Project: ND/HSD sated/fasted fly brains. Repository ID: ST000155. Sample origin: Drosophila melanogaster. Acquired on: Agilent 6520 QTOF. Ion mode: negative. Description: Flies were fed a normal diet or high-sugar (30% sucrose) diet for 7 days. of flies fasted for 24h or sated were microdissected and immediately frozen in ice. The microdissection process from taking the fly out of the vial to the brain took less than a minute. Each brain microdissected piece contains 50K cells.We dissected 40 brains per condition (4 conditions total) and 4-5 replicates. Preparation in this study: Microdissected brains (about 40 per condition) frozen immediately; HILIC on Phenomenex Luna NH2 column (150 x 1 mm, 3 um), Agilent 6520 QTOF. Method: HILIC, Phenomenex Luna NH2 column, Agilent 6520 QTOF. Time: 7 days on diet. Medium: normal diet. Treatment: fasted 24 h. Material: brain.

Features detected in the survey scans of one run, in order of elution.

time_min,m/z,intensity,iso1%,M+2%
14.05,176.045,1.3e3,-,-
14.05,294.895,1.0e3,-,-
14.05,208.071,6.4e2,-,-
14.06,152.938,1.0e3,-,-
14.08,270.884,7.3e2,-,-
14.08,204.963,7.2e2,-,-
14.10,248.972,1.8e3,-,-
14.11,990.474,1.2e3,61,-
14.13,244.906,9.7e2,-,-
14.13,142.019,9.2e2,-,-
14.13,998.460,6.8e2,-,-
14.15,989.977,1.2e3,70,-
14.15,233.047,7.7e2,-,-
14.16,254.901,1.1e3,-,-
14.16,115.076,9.3e2,-,-
14.18,228.929,8.0e2,-,-
14.18,174.107,7.8e2,-,-
14.20,192.901,9.2e2,-,-
14.20,233.051,7.0e2,-,-
14.21,134.973,1.3e3,-,-
14.21,1000.944,1.2e3,-,-
14.21,247.044,1.1e3,-,-
14.21,283.264,1.1e3,-,-
14.21,274.881,6.2e2,-,-
14.23,98.952,1.7e3,-,-
14.23,143.107,1.1e3,-,-
14.23,270.881,1.1e3,-,-
14.23,254.906,8.7e2,-,-
14.25,258.920,1.2e3,-,-
14.26,976.464,1.1e3,79,-
14.26,174.104,7.8e2,-,-
14.28,966.476,1.7e3,-,-
14.28,156.987,1.4e3,-,-
14.28,178.061,7.0e2,-,-
14.30,208.935,1.2e3,-,-
14.30,987.474,1.1e3,93,-
14.31,1030.012,9.0e2,-,-
14.31,330.897,6.2e2,-,-
14.33,195.085,1.7e3,-,-
14.33,208.933,1.1e3,-,-
14.33,975.962,1.1e3,-,-
14.35,171.138,1.0e3,-,-
14.35,963.956,6.5e2,71,-
14.36,247.050,7.9e2,-,-
14.38,211.060,8.8e2,-,-
14.38,986.971,7.2e2,-,-
14.40,336.899,1.3e3,-,-
14.40,691.974,7.6e2,-,-
14.41,255.232,1.7e3,29,-
14.41,337.078,1.0e3,-,-
14.41,178.058,8.0e2,-,-
14.41,235.181,7.9e2,-,-
14.41,352.863,7.8e2,-,-
14.41,196.929,7.7e2,-,-
14.43,234.923,1.5e3,-,-
14.43,233.049,9.5e2,-,-
14.45,1041.041,1.1e3,-,-
14.46,973.975,8.0e2,-,-
14.50,283.262,1.0e3,-,-
14.50,285.100,7.9e2,-,-
14.51,950.956,1.4e3,91,-
14.51,217.004,1.4e3,-,-
14.55,196.902,6.2e2,-,-
14.56,234.919,1.2e3,-,-
14.56,171.140,8.5e2,-,-
14.56,294.892,7.8e2,-,-
14.58,247.045,8.7e2,-,-
14.58,1034.992,6.8e2,-,-
14.63,1030.008,9.4e2,-,-
14.68,192.956,9.0e2,-,-
14.70,270.932,1.2e3,-,-
14.75,244.907,6.3e2,-,-
14.76,258.921,1.6e3,-,-
14.76,956.970,8.9e2,-,-
14.76,294.890,8.7e2,-,-
14.76,212.914,7.1e2,-,-
14.83,115.076,1.1e3,-,-
14.85,258.919,1.7e3,-,-
14.85,1030.019,7.9e2,-,-
14.85,233.048,7.0e2,-,-
14.86,176.929,1.1e3,-,-
14.86,249.028,7.1e2,-,-
14.90,983.991,6.4e2,-,-
14.91,272.879,6.5e2,-,-
14.93,336.899,1.7e3,-,-
14.93,171.138,1.2e3,-,-
14.93,248.871,7.3e2,-,-
14.95,192.954,1.2e3,-,-
14.95,283.263,1.2e3,-,-
14.95,196.906,8.3e2,-,-
14.95,140.938,7.9e2,-,-
14.96,174.104,6.8e2,-,-
14.98,140.938,7.2e2,-,-
15.05,255.233,1.7e3,-,-
15.06,270.930,1.3e3,-,-
15.06,274.881,9.1e2,-,-
15.06,188.901,8.9e2,-,-
15.08,248.870,7.5e2,-,-
15.11,230.914,8.0e2,-,-
15.15,227.204,6.7e2,-,-
15.18,827.225,9.7e2,-,-
15.18,193.050,8.1e2,-,-
15.20,150.941,8.4e2,-,-
15.20,235.182,7.9e2,-,-
15.21,137.936,6.9e2,-,-
15.23,186.974,7.3e2,-,-
15.25,270.883,1.8e3,-,-
15.25,294.890,8.7e2,-,-
15.25,249.023,8.7e2,-,-
15.26,214.914,1.2e3,-,-
15.28,247.041,1.4e3,-,-
15.28,199.170,7.4e2,-,-
15.28,174.107,6.5e2,-,-
15.30,217.003,1.2e3,-,-
15.30,352.860,9.3e2,-,-
15.30,325.018,8.9e2,-,-
15.30,366.886,7.3e2,-,-
15.31,287.910,7.1e2,-,-
15.31,337.900,6.6e2,-,-
15.35,188.902,1.1e3,-,-
15.36,230.916,7.5e2,-,-
15.38,121.030,1.0e3,-,-
15.38,211.058,8.3e2,-,-
15.40,270.881,1.8e3,-,-
15.40,270.928,9.5e2,-,-
15.40,352.856,8.9e2,-,-
15.40,330.896,8.2e2,-,-
15.40,325.017,7.2e2,-,-
15.41,1002.922,1.4e3,-,-
15.41,192.954,1.1e3,-,-
15.41,983.995,9.0e2,-,-
15.43,272.883,6.4e2,-,-
15.45,214.915,1.2e3,-,-
15.46,248.971,1.9e3,-,-
15.46,880.021,1.7e3,-,-
15.46,364.888,1.5e3,23,-
15.46,1030.012,9.9e2,-,-
15.46,233.045,8.9e2,-,-
15.46,235.177,7.0e2,-,-
15.46,253.019,6.9e2,-,-
15.48,370.866,9.9e2,-,-
15.48,248.871,9.0e2,-,-
15.50,330.901,6.8e2,-,-
15.51,257.927,7.0e2,-,-
15.51,968.002,6.9e2,-,-
15.55,230.859,8.8e2,-,-
15.55,211.061,6.6e2,-,-
15.56,293.890,9.2e2,-,-
15.58,396.861,8.2e2,-,-
15.58,176.928,7.3e2,-,-
15.60,247.045,1.1e3,-,-
15.60,212.911,9.7e2,-,-
15.60,352.860,8.8e2,-,-
15.60,165.024,6.5e2,-,-
15.60,186.972,6.4e2,-,-
15.61,270.884,1.2e3,-,-
15.61,325.021,7.8e2,-,-
15.63,196.910,9.7e2,-,-
15.65,129.091,6.2e2,-,-
15.66,150.942,1.1e3,-,-
15.66,152.933,8.2e2,-,-
15.66,227.201,7.6e2,-,-
15.68,134.034,8.6e2,-,-
15.71,209.978,1.3e3,-,-
15.71,71.014,1.1e3,-,-
15.71,225.951,1.0e3,-,-
15.71,325.012,9.6e2,-,-
15.71,287.952,7.5e2,-,-
15.71,194.003,7.4e2,-,-
15.71,362.962,7.4e2,-,-
15.73,461.949,8.4e2,-,-
15.73,275.946,7.3e2,-,-
15.75,343.951,1.1e3,-,-
15.75,71.015,1.1e3,-,-
15.75,171.985,8.7e2,-,-
15.78,275.950,7.0e2,-,-
15.80,155.011,1.1e3,-,-
15.80,1034.992,6.8e2,-,-
15.81,291.924,9.5e2,-,-
15.86,487.102,6.8e2,-,-
15.86,156.989,6.5e2,-,-
15.88,301.062,1.2e3,-,-
15.88,196.908,6.3e2,-,-
15.90,194.939,1.1e3,-,-
15.91,562.034,1.8e3,-,-
15.91,317.039,1.1e3,-,-
15.91,301.067,1.0e3,-,-
15.91,236.864,6.6e2,-,-
15.95,397.988,1.8e3,21,-
15.95,293.888,7.7e2,-,-
15.95,983.994,7.5e2,-,-
15.96,331.056,1.1e3,-,-
15.96,684.081,6.4e2,-,-
15.98,315.082,8.4e2,-,-
15.98,352.856,7.8e2,-,-
15.98,294.890,7.7e2,-,-
16.00,317.944,7.4e2,-,-
16.00,152.932,7.3e2,-,-
16.00,233.043,6.9e2,-,-
16.01,171.136,9.2e2,-,-
